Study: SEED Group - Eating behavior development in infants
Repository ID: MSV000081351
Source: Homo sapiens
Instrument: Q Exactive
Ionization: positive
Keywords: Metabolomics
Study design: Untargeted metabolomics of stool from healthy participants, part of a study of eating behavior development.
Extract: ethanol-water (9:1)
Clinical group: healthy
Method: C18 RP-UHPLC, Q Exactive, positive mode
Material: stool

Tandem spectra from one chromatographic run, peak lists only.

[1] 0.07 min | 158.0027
146.961 3
135.945 3
128.951 6
125.002 100
106.992 46
97.007 42
78.997 9
55.935 5

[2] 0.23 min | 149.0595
149.060 31
141.969 10
132.964 7
132.091 6
132.003 2
131.090 39
130.966 4
130.086 3
130.008 3
125.961 4
122.019 10
120.023 4
107.950 3
106.963 2
105.963 7
105.033 24
99.003 3
97.008 13
89.940 2
88.953 11
86.087 3
85.084 100
84.960 3
84.081 43
67.935 2

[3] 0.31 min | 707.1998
707.199 100
486.305 9
485.301 22
383.095 26
381.079 2
365.104 10
363.069 6
208.012 3
175.118 3
150.006 1
110.072 2
102.908 1
100.948 1
86.939 1
60.056 1

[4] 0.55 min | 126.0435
126.044 16
120.981 6
119.001 4
117.038 5
113.036 9
110.024 4
108.044 4
104.030 12
102.970 20
91.023 8
84.960 100
84.081 3
84.044 5
56.965 13

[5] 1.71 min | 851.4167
689.365 3
599.332 2
581.321 3
527.312 12
446.189 2
445.186 29
414.229 3
397.164 2
385.164 7
379.153 8
373.164 20
367.153 4
361.165 10
357.169 4
355.154 36
343.154 32
339.159 5
337.165 4
337.140 2
331.153 9
320.156 4
319.153 100
313.143 3
312.148 2
301.142 44
294.137 2
283.131 7
241.086 6
216.091 5
198.080 4

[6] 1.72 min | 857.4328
452.205 7
451.202 71
433.192 2
429.221 9
361.171 22
343.160 20
331.160 6
323.197 3
301.149 8
290.153 6
289.149 100
230.076 5
176.066 15

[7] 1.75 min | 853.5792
529.318 7
528.316 11
527.310 7
447.182 12
446.191 22
445.187 20
385.165 4
380.158 7
379.152 3
375.171 4
374.167 16
373.164 16
371.217 8
367.154 3
362.168 8
361.165 9
357.163 12
356.158 25
355.154 23
345.155 7
344.157 20
343.153 22
332.156 4
331.153 12
323.196 12
321.155 14
320.157 57
319.154 100
303.146 8
302.147 16
301.142 44
283.134 8
241.086 6
216.090 4
198.080 4
86.096 3

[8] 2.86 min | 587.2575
542.256 10
541.252 100
497.226 9
453.200 4
409.174 3
391.164 3
365.148 5
347.137 6
321.121 15
303.110 9
278.099 2
277.095 46
271.130 2
259.085 6
251.080 27
234.073 2
233.069 59
213.123 5
207.054 33
189.043 17
181.038 3
163.028 20
145.017 4
119.001 4
101.071 3
100.991 3
89.060 2
86.096 4
84.081 3
70.065 5

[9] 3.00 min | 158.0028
125.002 100
106.992 43
97.007 43
89.107 3
86.096 2
84.081 3
78.997 7
72.081 3
70.065 2

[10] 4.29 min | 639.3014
398.207 11
396.192 6
393.166 5
308.112 38
303.169 15
301.154 30
293.148 5
290.101 5
280.117 11
262.107 8
244.097 3
233.129 2
216.102 3
208.096 14
206.081 3
181.105 3
180.102 100
166.086 3
162.091 4
148.075 2
133.086 6
124.075 9
122.060 6
120.081 2
89.060 11
87.044 4
86.096 3
84.081 2
73.029 2

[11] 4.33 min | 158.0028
125.002 100
106.992 42
97.008 43
78.997 7

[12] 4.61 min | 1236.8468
425.308 3
424.305 41
407.279 23
390.272 5
389.268 66
372.261 3
371.258 40
354.250 8
353.247 100
336.240 3
335.236 36
317.226 11
307.241 3
297.184 3
285.184 3
271.169 20
253.158 8
245.153 10
243.137 3
235.148 5
227.143 3
209.133 2

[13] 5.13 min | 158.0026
148.018 2
145.088 3
125.002 100
112.112 4
106.992 41
102.091 4
97.008 42
86.096 3
84.081 2
78.997 7
56.965 3

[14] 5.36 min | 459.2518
414.161 3
409.156 3
400.178 7
396.152 2
391.146 38
373.135 31
355.124 3
337.112 2
298.146 3
163.116 2
162.112 100
103.039 3
85.028 3
60.081 3

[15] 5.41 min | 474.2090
428.177 13
423.172 9
410.167 5
406.165 6
405.162 100
388.155 3
387.151 42
369.140 5
351.127 5
263.164 2

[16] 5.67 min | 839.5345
613.344 4
596.331 3
595.332 27
577.323 16
528.368 2
527.361 23
509.349 2
405.162 17
388.157 2
387.151 33
369.195 9
369.142 4
351.184 3
351.131 2
319.178 3
302.171 3
301.168 48
284.160 4
283.157 100
269.106 3
265.147 22
229.075 2
142.938 2
133.086 2
131.085 2
89.060 5
83.049 2
81.070 3
81.034 4
79.054 2

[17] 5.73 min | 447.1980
442.193 4
437.188 11
424.183 3
420.180 8
419.177 100
402.170 6
401.668 5
401.167 81
392.664 4
392.161 10
383.155 12
365.143 7
249.185 4
191.107 2
165.091 2
151.075 5
135.117 3
121.101 3
109.101 2
107.085 2
95.085 3
93.070 2
81.070 3

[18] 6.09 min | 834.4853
738.505 13
737.502 100
277.095 4
251.079 5
233.069 9
207.054 9
189.043 3
163.028 6
133.086 5
89.060 11
87.044 3
81.033 2
79.054 2
71.086 2
